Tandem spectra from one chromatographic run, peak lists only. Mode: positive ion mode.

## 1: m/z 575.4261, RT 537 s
135.125 (0.07), 181.979 (0.07), 184.887 (0.06), 221.877 (0.07), 239.113 (0.06), 270.255 (0.07), 283.287 (0.07), 371.165 (0.09), 372.203 (0.07), 455.307 (0.07), 463.296 (0.39), 464.310 (0.10), 465.305 (0.07), 540.374 (0.07), 573.388 (0.09), 573.427 (0.07), 573.540 (0.08), 575.426 (1.00)

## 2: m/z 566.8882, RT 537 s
153.054 (0.19), 158.964 (0.89), 179.104 (0.19), 184.885 (0.21), 210.994 (0.22), 215.116 (0.18), 226.949 (1.00), 282.286 (0.17), 299.320 (0.25), 310.317 (0.16), 350.168 (0.16), 521.644 (0.23), 563.374 (0.23), 564.326 (0.16), 564.380 (0.31), 565.249 (0.17), 565.296 (0.19), 565.383 (0.27)

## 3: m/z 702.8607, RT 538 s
158.963 (0.46), 226.952 (1.00), 232.882 (0.23), 254.873 (0.24), 293.167 (0.28), 307.023 (0.24), 331.170 (0.27), 358.222 (0.24), 363.935 (0.23), 439.186 (0.30), 475.109 (0.23), 495.266 (0.29), 495.301 (0.24), 586.435 (0.26), 668.422 (0.30), 669.460 (0.28), 700.432 (0.35), 700.587 (0.38)

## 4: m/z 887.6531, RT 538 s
198.953 (0.23), 226.950 (0.42), 256.958 (0.23), 311.932 (0.35), 341.945 (0.24), 362.931 (0.27), 430.925 (0.22), 448.921 (0.23), 451.302 (0.22), 477.211 (0.31), 519.355 (0.23), 589.374 (0.22), 646.390 (0.27), 775.530 (0.26), 776.535 (0.46), 777.549 (0.22), 885.651 (0.27), 887.652 (1.00)

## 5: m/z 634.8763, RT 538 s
143.055 (0.23), 154.122 (0.19), 158.967 (0.56), 159.970 (0.22), 193.049 (0.20), 226.952 (1.00), 269.268 (0.27), 283.264 (0.18), 310.334 (0.23), 311.291 (0.21), 341.312 (0.18), 362.928 (0.24), 434.316 (0.20), 491.662 (0.20), 505.841 (0.20), 631.441 (0.18), 632.432 (0.18), 633.298 (0.22)

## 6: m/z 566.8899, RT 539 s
118.973 (0.34), 158.964 (0.54), 197.972 (0.42), 226.952 (1.00), 252.967 (0.31), 281.297 (0.44), 297.055 (0.41), 305.265 (0.43), 310.301 (0.44), 365.891 (0.35), 378.016 (0.33), 429.687 (0.35), 495.275 (0.36), 540.995 (0.39), 563.375 (0.57), 564.374 (0.53), 564.455 (0.56), 565.155 (0.52)

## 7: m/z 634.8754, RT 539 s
129.996 (0.15), 156.944 (0.17), 158.961 (0.61), 179.032 (0.18), 218.919 (0.17), 226.952 (1.00), 286.971 (0.18), 311.298 (0.18), 317.944 (0.19), 317.986 (0.19), 502.245 (0.18), 509.141 (0.17), 545.360 (0.19), 589.404 (0.19), 598.903 (0.23), 604.806 (0.15), 605.398 (0.20), 631.872 (0.22)

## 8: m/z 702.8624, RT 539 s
138.960 (0.13), 158.964 (0.42), 226.952 (1.00), 227.960 (0.15), 268.146 (0.16), 304.160 (0.16), 304.973 (0.13), 312.301 (0.14), 371.179 (0.13), 419.944 (0.13), 430.903 (0.16), 449.297 (0.14), 500.426 (0.13), 619.431 (0.12), 649.088 (0.13), 669.462 (0.13), 700.338 (0.16), 700.549 (0.18)

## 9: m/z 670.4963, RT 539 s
158.963 (0.13), 175.959 (0.17), 226.952 (0.29), 283.262 (0.56), 284.122 (0.15), 295.044 (0.14), 311.295 (1.00), 312.295 (0.24), 336.849 (0.14), 337.258 (0.18), 350.351 (0.13), 446.255 (0.16), 558.377 (0.18), 569.825 (0.15), 601.360 (0.13), 668.456 (0.13), 668.601 (0.17), 670.494 (0.72)

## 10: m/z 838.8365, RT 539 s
158.066 (0.15), 158.965 (0.52), 175.081 (0.14), 226.953 (1.00), 233.006 (0.15), 242.933 (0.14), 243.940 (0.14), 323.164 (0.14), 362.926 (0.24), 362.959 (0.19), 396.363 (0.14), 430.918 (0.14), 577.682 (0.18), 580.407 (0.14), 627.402 (0.18), 703.739 (0.15), 774.999 (0.17), 833.585 (0.14)

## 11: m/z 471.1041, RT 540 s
116.054 (0.52), 123.114 (0.24), 129.985 (0.17), 130.069 (0.21), 172.116 (1.00), 174.137 (0.25), 184.885 (0.20), 198.987 (0.22), 200.864 (0.18), 204.082 (0.20), 223.987 (0.25), 268.025 (0.28), 286.034 (0.19), 287.041 (0.20), 401.125 (0.18), 469.296 (0.19), 469.339 (0.19), 469.386 (0.40)

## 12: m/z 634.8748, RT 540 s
119.865 (0.24), 158.962 (0.88), 226.954 (1.00), 230.933 (0.20), 287.061 (0.23), 294.938 (0.26), 300.957 (0.21), 310.311 (0.20), 311.295 (0.40), 354.337 (0.21), 366.908 (0.22), 373.164 (0.20), 459.671 (0.21), 461.674 (0.20), 520.236 (0.22), 530.349 (0.23), 571.161 (0.24), 631.459 (0.27)

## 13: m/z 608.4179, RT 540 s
129.991 (0.22), 132.991 (0.12), 158.968 (0.13), 184.888 (0.13), 200.948 (0.13), 226.951 (0.15), 237.104 (0.13), 283.264 (0.20), 311.314 (0.13), 420.242 (0.14), 443.254 (0.12), 553.706 (0.13), 576.391 (0.14), 584.365 (0.13), 605.349 (0.12), 606.427 (0.28), 606.895 (0.12), 608.419 (1.00)

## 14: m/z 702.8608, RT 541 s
158.962 (0.40), 160.918 (0.16), 181.140 (0.14), 187.797 (0.12), 211.101 (0.14), 226.953 (1.00), 237.107 (0.14), 245.118 (0.14), 265.963 (0.12), 293.214 (0.13), 308.154 (0.14), 431.942 (0.13), 618.455 (0.14), 668.952 (0.14), 669.472 (0.15), 670.474 (0.13), 697.396 (0.16), 699.516 (0.13)

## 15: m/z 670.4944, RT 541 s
129.070 (0.19), 158.960 (0.52), 171.145 (0.22), 175.956 (0.18), 226.952 (0.44), 242.913 (0.20), 259.912 (0.18), 283.259 (1.00), 284.273 (0.31), 311.296 (0.89), 312.295 (0.33), 339.315 (0.20), 446.256 (0.49), 542.602 (0.18), 558.370 (0.29), 559.373 (0.23), 668.595 (0.19), 670.499 (0.96)

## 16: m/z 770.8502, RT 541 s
108.081 (0.15), 135.041 (0.13), 156.989 (0.13), 158.965 (0.77), 207.006 (0.14), 226.953 (1.00), 243.935 (0.18), 258.041 (0.13), 294.942 (0.19), 362.924 (0.42), 424.882 (0.15), 470.871 (0.13), 517.081 (0.13), 591.580 (0.14), 615.385 (0.13), 634.105 (0.13), 705.498 (0.19), 738.980 (0.14)

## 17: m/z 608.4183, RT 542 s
129.993 (0.09), 158.970 (0.08), 161.017 (0.09), 184.888 (0.08), 226.955 (0.16), 265.960 (0.08), 283.264 (0.18), 341.026 (0.08), 371.163 (0.09), 402.254 (0.08), 537.200 (0.08), 537.394 (0.09), 576.888 (0.08), 605.435 (0.08), 606.401 (0.11), 606.432 (0.13), 606.894 (0.11), 608.421 (1.00)

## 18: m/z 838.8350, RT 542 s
135.007 (0.21), 158.966 (0.78), 226.952 (1.00), 230.081 (0.24), 230.933 (0.21), 231.008 (0.20), 243.128 (0.27), 244.937 (0.21), 283.256 (0.25), 285.122 (0.21), 294.929 (0.23), 299.192 (0.20), 329.239 (0.22), 348.907 (0.24), 362.930 (0.41), 407.866 (0.22), 430.921 (0.44), 731.877 (0.20)

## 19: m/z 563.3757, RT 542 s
139.075 (0.25), 140.084 (0.25), 158.967 (0.43), 226.950 (0.88), 266.015 (0.25), 281.298 (0.21), 281.845 (0.26), 283.293 (0.27), 298.332 (0.24), 310.324 (0.20), 334.129 (0.21), 357.059 (0.23), 437.266 (0.21), 527.794 (0.25), 541.317 (0.25), 561.400 (0.57), 561.796 (0.21), 563.378 (1.00)

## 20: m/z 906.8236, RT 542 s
127.108 (0.09), 135.005 (0.09), 158.961 (0.17), 216.918 (0.08), 226.950 (1.00), 242.926 (0.09), 294.946 (0.11), 307.145 (0.11), 362.926 (0.18), 371.148 (0.09), 397.192 (0.10), 430.915 (0.24), 477.937 (0.10), 498.903 (0.14), 540.245 (0.09), 641.841 (0.08), 828.404 (0.09), 904.596 (0.10)

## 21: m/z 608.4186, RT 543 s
158.965 (0.17), 184.892 (0.11), 189.114 (0.09), 226.957 (0.15), 227.204 (0.12), 268.165 (0.09), 283.263 (0.08), 310.305 (0.08), 355.079 (0.09), 371.171 (0.11), 371.233 (0.09), 434.901 (0.10), 532.850 (0.09), 563.302 (0.10), 605.441 (0.11), 606.070 (0.08), 606.386 (0.19), 608.421 (1.00)

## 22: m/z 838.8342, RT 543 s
135.097 (0.12), 138.063 (0.17), 158.965 (0.68), 205.038 (0.12), 226.952 (1.00), 242.920 (0.12), 294.938 (0.21), 333.967 (0.11), 343.165 (0.12), 362.929 (0.37), 411.310 (0.15), 430.911 (0.28), 524.804 (0.11), 566.893 (0.11), 603.862 (0.12), 638.875 (0.11), 719.417 (0.11), 835.563 (0.11)

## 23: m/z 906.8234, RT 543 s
158.964 (0.35), 198.179 (0.11), 223.079 (0.11), 226.953 (1.00), 234.080 (0.13), 234.955 (0.11), 269.131 (0.11), 294.937 (0.12), 295.936 (0.15), 312.308 (0.11), 323.003 (0.11), 362.928 (0.29), 389.185 (0.11), 429.088 (0.11), 430.915 (0.19), 566.900 (0.11), 634.855 (0.11), 809.535 (0.12)

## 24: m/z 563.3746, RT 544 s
147.946 (0.14), 158.964 (0.55), 188.822 (0.17), 199.147 (0.22), 216.921 (0.24), 226.951 (0.29), 265.953 (0.15), 274.120 (0.15), 281.314 (0.20), 283.287 (0.15), 309.214 (0.17), 309.335 (0.15), 515.521 (0.13), 547.593 (0.15), 560.410 (0.14), 561.388 (0.28), 561.532 (0.14), 563.377 (1.00)

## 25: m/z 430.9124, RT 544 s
148.048 (0.24), 158.964 (0.71), 184.890 (0.26), 194.126 (0.31), 215.201 (0.18), 223.118 (0.17), 226.959 (0.20), 275.113 (0.26), 280.257 (0.17), 295.096 (0.17), 310.847 (0.12), 311.297 (1.00), 312.299 (0.22), 334.227 (0.27), 393.338 (0.20), 395.267 (0.13), 414.233 (0.12), 429.319 (0.62)

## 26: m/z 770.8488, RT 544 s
108.087 (0.17), 135.009 (0.13), 158.963 (0.56), 159.973 (0.11), 217.191 (0.11), 224.204 (0.11), 226.952 (1.00), 235.898 (0.10), 268.263 (0.10), 294.941 (0.22), 299.065 (0.11), 328.045 (0.12), 359.164 (0.10), 362.924 (0.28), 362.959 (0.11), 365.923 (0.11), 633.909 (0.11), 699.496 (0.11)

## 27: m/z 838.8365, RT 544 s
158.965 (0.32), 173.088 (0.08), 173.151 (0.09), 176.826 (0.09), 197.977 (0.07), 205.149 (0.08), 226.951 (1.00), 227.956 (0.09), 292.956 (0.09), 294.939 (0.11), 360.890 (0.07), 362.926 (0.21), 391.918 (0.08), 427.870 (0.09), 430.916 (0.22), 472.086 (0.08), 511.363 (0.08), 835.063 (0.08)

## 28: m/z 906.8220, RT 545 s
149.015 (0.15), 158.962 (0.43), 168.166 (0.13), 226.951 (1.00), 227.965 (0.13), 228.183 (0.13), 228.962 (0.14), 294.931 (0.20), 362.927 (0.65), 392.285 (0.19), 396.027 (0.14), 430.912 (0.23), 431.947 (0.16), 434.901 (0.15), 497.532 (0.16), 645.467 (0.14), 650.387 (0.13), 904.758 (0.13)

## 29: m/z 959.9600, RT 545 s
128.957 (0.50), 148.011 (0.39), 158.962 (0.71), 178.912 (0.39), 180.201 (0.39), 216.926 (0.43), 226.953 (1.00), 252.315 (0.38), 321.100 (0.38), 368.928 (0.43), 401.930 (0.39), 459.219 (0.39), 469.926 (0.38), 566.879 (0.40), 623.460 (0.45), 700.775 (0.43), 901.917 (0.38), 957.493 (0.40)

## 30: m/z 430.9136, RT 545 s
158.965 (0.52), 159.973 (0.15), 184.885 (0.16), 199.974 (0.19), 226.984 (0.21), 228.968 (0.20), 258.124 (0.13), 309.270 (0.18), 311.294 (1.00), 312.298 (0.13), 313.291 (0.22), 313.323 (0.24), 329.178 (0.19), 340.137 (0.17), 365.103 (0.22), 383.204 (0.19), 387.251 (0.24), 429.306 (0.13)

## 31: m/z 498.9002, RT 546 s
156.959 (0.15), 158.963 (1.00), 159.971 (0.19), 160.134 (0.12), 161.020 (0.13), 167.135 (0.15), 184.890 (0.36), 215.087 (0.19), 216.913 (0.17), 226.953 (0.17), 227.948 (0.20), 283.160 (0.15), 284.253 (0.16), 295.978 (0.18), 298.906 (0.12), 355.339 (0.11), 358.294 (0.21), 455.312 (0.20)

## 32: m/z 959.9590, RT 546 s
217.922 (0.24), 226.953 (1.00), 232.084 (0.22), 243.945 (0.21), 299.017 (0.23), 310.317 (0.20), 333.675 (0.23), 352.814 (0.21), 362.933 (0.37), 370.206 (0.20), 407.962 (0.26), 420.863 (0.21), 430.938 (0.26), 501.353 (0.19), 505.869 (0.20), 531.780 (0.20), 577.424 (0.22), 957.714 (0.20)

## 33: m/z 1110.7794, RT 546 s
202.033 (0.11), 213.092 (0.10), 216.921 (0.09), 218.913 (0.10), 226.952 (1.00), 258.784 (0.09), 294.938 (0.12), 301.227 (0.10), 313.114 (0.09), 362.927 (0.18), 377.135 (0.14), 401.946 (0.09), 418.046 (0.10), 430.922 (0.22), 498.901 (0.25), 566.894 (0.11), 634.871 (0.17), 1110.770 (0.10)

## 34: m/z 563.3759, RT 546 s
111.003 (0.19), 158.966 (0.48), 207.872 (0.22), 210.119 (0.17), 226.954 (0.59), 269.095 (0.17), 282.310 (0.20), 311.328 (0.17), 343.235 (0.17), 353.263 (0.18), 371.188 (0.20), 427.232 (0.20), 447.922 (0.18), 450.703 (0.18), 492.396 (0.19), 561.301 (0.20), 561.400 (0.68), 563.377 (1.00)

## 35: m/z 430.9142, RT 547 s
140.051 (0.28), 155.065 (0.15), 158.964 (0.59), 199.001 (0.20), 226.948 (0.40), 283.273 (0.18), 291.877 (0.20), 296.108 (0.19), 300.008 (0.22), 309.217 (0.23), 311.294 (1.00), 312.296 (0.20), 321.146 (0.20), 356.183 (0.15), 399.186 (0.18), 428.326 (0.22), 429.274 (0.17), 429.307 (0.18)

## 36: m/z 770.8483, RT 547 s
121.062 (0.09), 155.864 (0.11), 158.966 (0.36), 159.970 (0.09), 199.088 (0.09), 226.748 (0.13), 226.953 (1.00), 227.953 (0.13), 232.900 (0.14), 265.963 (0.12), 294.941 (0.13), 357.202 (0.09), 362.926 (0.33), 396.383 (0.08), 430.911 (0.30), 568.875 (0.10), 728.499 (0.09), 736.266 (0.09)

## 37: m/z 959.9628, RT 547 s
103.998 (0.26), 158.962 (0.29), 159.123 (0.28), 185.890 (0.31), 197.983 (0.32), 200.024 (0.39), 226.949 (1.00), 242.926 (0.26), 265.957 (0.30), 269.108 (0.31), 352.896 (0.32), 430.914 (0.33), 550.759 (0.29), 566.895 (0.31), 692.831 (0.31), 935.316 (0.26), 955.812 (0.26), 956.674 (0.28)

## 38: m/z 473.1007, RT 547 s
114.037 (0.62), 116.053 (0.46), 117.051 (0.54), 128.952 (0.52), 133.976 (0.54), 150.011 (0.48), 158.965 (0.80), 172.114 (1.00), 173.117 (0.49), 178.926 (0.51), 200.058 (0.63), 208.078 (0.39), 242.132 (0.61), 288.027 (0.57), 342.284 (0.54), 385.135 (0.52), 435.349 (0.46), 470.426 (0.71)

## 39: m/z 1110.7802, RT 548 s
130.158 (0.21), 158.962 (0.25), 170.009 (0.25), 175.951 (0.23), 226.952 (0.93), 227.959 (0.21), 240.179 (0.21), 294.938 (0.53), 308.881 (0.23), 357.755 (0.26), 362.925 (1.00), 430.912 (0.63), 494.066 (0.28), 513.187 (0.21), 702.852 (0.21), 786.812 (0.23), 915.776 (0.22), 1110.771 (0.25)

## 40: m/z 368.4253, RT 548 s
107.085 (0.52), 109.101 (0.40), 114.018 (0.29), 128.948 (0.37), 149.130 (0.26), 184.893 (0.35), 228.778 (0.45), 252.189 (0.43), 253.135 (0.31), 265.999 (0.29), 272.278 (0.41), 282.276 (0.36), 309.116 (0.39), 324.322 (0.99), 325.322 (0.36), 326.083 (0.40), 354.348 (0.30), 368.424 (1.00)

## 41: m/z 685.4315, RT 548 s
106.952 (0.64), 147.071 (0.49), 158.961 (0.50), 226.945 (1.00), 231.138 (0.45), 259.110 (0.50), 281.177 (0.43), 345.969 (0.55), 353.117 (0.59), 362.926 (0.46), 413.941 (0.49), 513.444 (0.50), 515.552 (0.43), 566.826 (0.48), 653.313 (0.50), 682.627 (0.47), 683.142 (0.47), 685.440 (0.76)

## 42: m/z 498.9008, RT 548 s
143.096 (0.21), 144.930 (0.19), 158.966 (1.00), 159.973 (0.24), 177.109 (0.19), 193.123 (0.19), 211.202 (0.14), 216.089 (0.17), 226.954 (0.55), 240.231 (0.17), 295.099 (0.20), 312.192 (0.29), 360.247 (0.13), 417.297 (0.17), 417.846 (0.13), 420.262 (0.24), 497.270 (0.18), 497.331 (0.19)

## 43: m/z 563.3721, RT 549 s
158.963 (0.58), 218.125 (0.20), 219.040 (0.22), 226.277 (0.21), 226.953 (1.00), 249.946 (0.21), 259.196 (0.18), 267.178 (0.20), 281.287 (0.34), 282.279 (0.41), 283.277 (0.18), 309.322 (0.18), 400.909 (0.25), 428.219 (0.23), 542.041 (0.25), 559.284 (0.21), 561.399 (0.76), 563.378 (0.87)

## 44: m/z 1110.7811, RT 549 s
106.954 (0.26), 152.033 (0.37), 158.963 (0.80), 159.963 (0.25), 183.194 (0.35), 226.949 (1.00), 294.935 (0.43), 362.931 (0.67), 377.113 (0.24), 430.912 (0.92), 457.833 (0.26), 498.901 (0.27), 566.894 (0.42), 570.937 (0.38), 634.861 (0.36), 898.792 (0.28), 948.791 (0.30), 1059.810 (0.27)

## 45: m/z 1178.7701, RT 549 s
108.949 (0.23), 129.987 (0.21), 158.962 (0.21), 226.951 (1.00), 228.953 (0.25), 362.944 (0.24), 369.195 (0.23), 398.168 (0.23), 430.921 (0.61), 431.917 (0.22), 449.153 (0.26), 456.845 (0.21), 498.898 (0.23), 502.146 (0.22), 614.531 (0.24), 634.867 (0.32), 634.911 (0.22), 1167.687 (0.22)

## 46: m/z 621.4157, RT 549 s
239.088 (0.14), 257.127 (0.17), 265.972 (0.19), 270.972 (0.14), 291.204 (0.15), 311.298 (0.15), 327.248 (0.14), 328.795 (0.17), 333.082 (0.15), 387.188 (0.15), 420.237 (0.19), 470.815 (0.16), 571.436 (0.22), 618.420 (0.14), 619.375 (0.21), 619.459 (0.15), 619.613 (0.15), 621.417 (1.00)

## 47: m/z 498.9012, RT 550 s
156.986 (0.32), 158.963 (1.00), 161.014 (0.17), 162.939 (0.28), 166.185 (0.20), 175.128 (0.29), 176.070 (0.30), 184.893 (0.22), 226.949 (0.59), 227.053 (0.25), 228.953 (0.36), 232.936 (0.32), 246.903 (0.25), 247.119 (0.16), 251.850 (0.23), 352.108 (0.23), 457.326 (0.17), 497.367 (0.30)

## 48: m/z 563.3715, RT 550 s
158.962 (0.52), 211.101 (0.21), 212.178 (0.20), 226.953 (0.56), 227.960 (0.27), 281.287 (0.21), 282.279 (0.19), 308.884 (0.19), 315.188 (0.20), 379.915 (0.22), 469.960 (0.19), 538.298 (0.26), 542.894 (0.30), 560.499 (0.26), 561.392 (0.26), 561.442 (0.19), 561.517 (0.20), 563.379 (1.00)

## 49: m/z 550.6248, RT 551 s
191.134 (0.52), 234.912 (0.44), 263.809 (0.61), 265.181 (0.87), 296.345 (0.82), 298.342 (0.79), 299.352 (0.64), 299.926 (0.88), 306.162 (0.44), 347.978 (0.54), 410.268 (0.46), 455.171 (0.54), 467.478 (0.66), 488.323 (0.77), 498.833 (0.64), 528.633 (1.00), 529.272 (0.72), 548.347 (0.48)

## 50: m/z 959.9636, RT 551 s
106.945 (0.32), 151.982 (0.27), 158.964 (0.48), 191.013 (0.28), 216.921 (0.30), 226.954 (1.00), 265.950 (0.30), 362.931 (0.34), 378.897 (0.28), 379.930 (0.32), 399.201 (0.30), 434.203 (0.28), 456.858 (0.36), 508.827 (0.30), 570.880 (0.34), 620.852 (0.31), 799.046 (0.29), 829.618 (0.28)

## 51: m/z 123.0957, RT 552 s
106.019 (0.34), 106.039 (0.29), 106.064 (0.48), 107.073 (1.00), 108.078 (0.35), 120.083 (0.27), 121.093 (0.36)

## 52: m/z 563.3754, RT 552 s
174.994 (0.28), 176.096 (0.28), 204.918 (0.20), 216.939 (0.22), 226.948 (0.50), 232.135 (0.21), 281.290 (0.31), 283.260 (0.26), 291.108 (0.22), 310.310 (0.30), 313.364 (0.32), 339.997 (0.28), 382.884 (0.32), 542.950 (0.38), 560.437 (0.28), 561.385 (0.34), 561.441 (0.21), 563.376 (1.00)

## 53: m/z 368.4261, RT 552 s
146.107 (0.15), 149.127 (0.19), 189.191 (0.22), 282.269 (0.24), 283.337 (0.26), 305.219 (0.06), 308.147 (0.15), 312.157 (0.26), 324.329 (0.27), 325.330 (0.43), 368.421 (1.00)

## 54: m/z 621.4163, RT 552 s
158.962 (0.19), 198.128 (0.22), 236.936 (0.24), 269.248 (0.22), 294.931 (0.26), 295.099 (0.20), 333.950 (0.19), 340.357 (0.20), 428.800 (0.22), 486.481 (0.20), 539.236 (0.18), 577.318 (0.22), 601.672 (0.23), 602.668 (0.19), 619.388 (0.31), 619.444 (0.37), 619.519 (0.20), 621.412 (1.00)

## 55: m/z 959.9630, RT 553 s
150.975 (0.38), 158.962 (0.50), 184.942 (0.36), 200.951 (0.46), 226.952 (1.00), 240.898 (0.38), 242.924 (0.37), 244.837 (0.32), 283.263 (0.38), 367.892 (0.34), 416.858 (0.36), 439.145 (0.32), 455.082 (0.32), 569.782 (0.32), 570.766 (0.37), 726.733 (0.38), 736.007 (0.36), 909.805 (0.37)

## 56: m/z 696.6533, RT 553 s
158.973 (0.18), 216.929 (0.22), 252.274 (0.34), 277.070 (0.28), 311.294 (1.00), 312.293 (0.19), 313.287 (0.25), 358.900 (0.25), 365.091 (0.20), 404.084 (0.17), 482.766 (0.24), 601.252 (0.20), 606.657 (0.28), 627.341 (0.20), 629.617 (0.22), 630.671 (0.29), 634.425 (0.20), 674.709 (0.19)

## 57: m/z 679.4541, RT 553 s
131.985 (0.33), 137.129 (0.38), 159.081 (0.30), 183.030 (0.34), 228.941 (0.33), 265.042 (0.38), 280.263 (0.29), 299.157 (0.27), 300.115 (0.31), 346.802 (0.30), 387.133 (0.25), 391.847 (0.29), 526.679 (0.36), 603.832 (0.33), 648.722 (0.27), 677.496 (0.34), 677.649 (0.28), 679.463 (1.00)

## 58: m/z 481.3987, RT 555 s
140.151 (0.44), 168.042 (0.36), 205.888 (0.36), 243.158 (0.47), 250.173 (0.32), 290.175 (0.16), 293.061 (0.24), 325.217 (0.28), 342.269 (0.86), 343.275 (0.21), 387.165 (0.27), 395.274 (0.23), 465.393 (0.40), 481.402 (1.00)

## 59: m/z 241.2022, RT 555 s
95.088 (0.44), 105.086 (0.39), 121.101 (0.39), 123.120 (1.00), 140.145 (0.37), 140.963 (0.32), 147.931 (0.24), 169.089 (0.35), 172.107 (0.25), 184.928 (0.34), 226.139 (0.30)

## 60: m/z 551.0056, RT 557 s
95.009 (0.38), 117.956 (1.00), 128.954 (0.31), 158.965 (0.26), 184.890 (0.26), 229.142 (0.30), 235.981 (0.32), 300.312 (0.29), 301.202 (0.26), 316.887 (0.32), 344.400 (0.33), 349.855 (0.30), 416.906 (0.29), 431.946 (0.25), 434.183 (0.41), 520.939 (0.32), 527.867 (0.27), 548.356 (0.31)

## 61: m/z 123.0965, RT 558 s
106.066 (1.00), 107.070 (0.56), 108.080 (0.46)

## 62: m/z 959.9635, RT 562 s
229.929 (0.67), 364.897 (0.59), 382.137 (0.43), 511.326 (0.47), 580.737 (0.60), 601.071 (0.55), 609.316 (0.48), 614.358 (0.72), 614.821 (1.00), 620.693 (0.53), 646.007 (0.72), 685.942 (0.52), 739.872 (0.50), 747.906 (0.62), 747.993 (0.76), 782.579 (0.67), 828.111 (0.64), 929.480 (0.64)

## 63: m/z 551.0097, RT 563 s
95.010 (0.42), 95.026 (0.47), 115.961 (1.00), 166.952 (0.53), 173.061 (0.42), 187.980 (0.48), 214.917 (0.49), 228.197 (0.59), 233.988 (0.46), 353.244 (0.41), 355.829 (0.52), 357.818 (0.42), 375.011 (0.50), 380.291 (0.54), 412.755 (0.49), 433.921 (0.43), 453.951 (0.56), 531.251 (0.43)

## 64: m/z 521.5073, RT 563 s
144.923 (0.40), 214.920 (1.00), 231.904 (0.38), 232.936 (0.33), 282.329 (0.47), 286.357 (0.58), 290.833 (0.35), 339.979 (0.42), 341.930 (0.35), 342.924 (0.34), 353.749 (0.42), 360.795 (0.38), 392.426 (0.35), 401.048 (0.32), 415.213 (0.39), 429.501 (0.41), 436.932 (0.37), 472.479 (0.46)

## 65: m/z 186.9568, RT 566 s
98.960 (0.49), 100.933 (0.33), 103.955 (0.28), 111.944 (0.40), 117.955 (0.43), 118.943 (0.53), 118.969 (0.60), 119.965 (0.45), 126.963 (1.00), 127.899 (0.49), 134.937 (0.44), 136.947 (0.44), 153.056 (0.43), 155.059 (0.43), 155.077 (0.48), 160.949 (0.36), 171.104 (0.53), 175.120 (0.24)

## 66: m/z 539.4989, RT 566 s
95.008 (0.75), 156.886 (0.72), 163.975 (0.80), 214.921 (0.98), 329.791 (0.71), 329.969 (0.83), 349.308 (0.86), 357.890 (0.78), 380.776 (1.00), 396.006 (1.00), 413.941 (0.78), 440.305 (0.95), 442.483 (0.78), 443.874 (0.75), 453.927 (0.77), 461.015 (0.77), 469.274 (0.85), 512.348 (0.77)

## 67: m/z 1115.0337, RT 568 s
134.983 (0.09), 159.973 (0.09), 167.001 (0.08), 178.032 (0.10), 192.018 (0.08), 194.035 (1.00), 195.033 (0.14), 196.034 (0.19), 197.034 (0.10), 206.033 (0.11), 213.994 (0.11), 510.202 (0.09), 553.645 (0.16), 695.594 (0.10), 726.545 (0.12), 821.566 (0.09), 957.480 (0.11), 1022.976 (0.11)

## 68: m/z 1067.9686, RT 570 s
102.040 (0.41), 124.963 (0.29), 144.014 (0.45), 149.955 (0.29), 164.980 (1.00), 166.986 (0.26), 174.978 (0.33), 176.977 (0.25), 347.826 (0.36), 472.289 (0.23), 486.297 (0.40), 736.352 (0.31), 824.564 (0.25), 879.427 (0.32), 934.743 (0.25), 936.454 (0.25), 974.553 (0.26), 983.933 (0.23)

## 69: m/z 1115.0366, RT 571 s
123.979 (0.07), 127.040 (0.06), 150.970 (0.06), 151.982 (0.06), 177.955 (0.09), 192.018 (0.11), 194.035 (1.00), 195.037 (0.12), 196.032 (0.53), 197.029 (0.09), 198.106 (0.07), 202.013 (0.07), 204.010 (0.06), 205.057 (0.06), 755.650 (0.07), 866.701 (0.06), 922.008 (0.06), 952.516 (0.06)

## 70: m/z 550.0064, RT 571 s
95.002 (0.41), 115.961 (1.00), 133.993 (0.42), 178.955 (0.31), 186.947 (0.35), 188.100 (0.36), 229.927 (0.31), 232.918 (0.31), 264.880 (0.35), 311.155 (0.30), 342.913 (0.42), 351.290 (0.32), 421.462 (0.41), 452.292 (0.31), 453.972 (0.39), 454.916 (0.31), 473.951 (0.43), 504.772 (0.32)

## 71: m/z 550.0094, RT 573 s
95.010 (0.40), 113.964 (0.28), 115.959 (1.00), 133.971 (0.19), 175.985 (0.19), 185.955 (0.17), 229.975 (0.24), 318.011 (0.19), 362.415 (0.19), 371.420 (0.19), 397.303 (0.19), 416.285 (0.18), 421.495 (0.18), 428.256 (0.19), 444.751 (0.19), 454.937 (0.18), 459.163 (0.17), 459.269 (0.17)

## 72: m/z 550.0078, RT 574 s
113.962 (0.17), 114.974 (0.20), 115.958 (1.00), 117.956 (0.23), 186.037 (0.18), 250.915 (0.20), 279.870 (0.18), 330.996 (0.19), 347.907 (0.18), 374.949 (0.20), 421.495 (0.21), 454.938 (0.20), 458.753 (0.24), 464.453 (0.18), 469.766 (0.18), 503.949 (0.19), 513.822 (0.29), 525.975 (0.21)

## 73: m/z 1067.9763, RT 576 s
122.962 (0.39), 132.952 (0.27), 144.014 (0.26), 147.980 (0.33), 150.991 (0.41), 164.989 (1.00), 166.984 (0.36), 174.978 (0.40), 176.977 (0.27), 324.848 (0.31), 411.927 (0.25), 537.269 (0.25), 828.346 (0.33), 833.475 (0.32), 840.552 (0.26), 987.939 (0.27), 1001.930 (0.46), 1022.887 (0.30)

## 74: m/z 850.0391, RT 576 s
175.065 (0.38), 371.159 (0.43), 431.954 (0.42), 472.206 (0.46), 492.704 (0.34), 510.291 (0.41), 519.541 (0.46), 523.955 (0.39), 543.970 (0.42), 628.758 (0.38), 634.751 (0.48), 667.593 (0.35), 672.023 (0.56), 675.973 (0.53), 739.677 (0.39), 759.512 (0.44), 807.995 (1.00), 809.069 (0.38)

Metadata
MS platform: maXis
Material: natural product library compound MLS001075552
Run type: standard
Method: Bruker maXis qTOF, positive ESI, C18 reversed phase LC-MS/MS
Title: NIH Natural Products Library
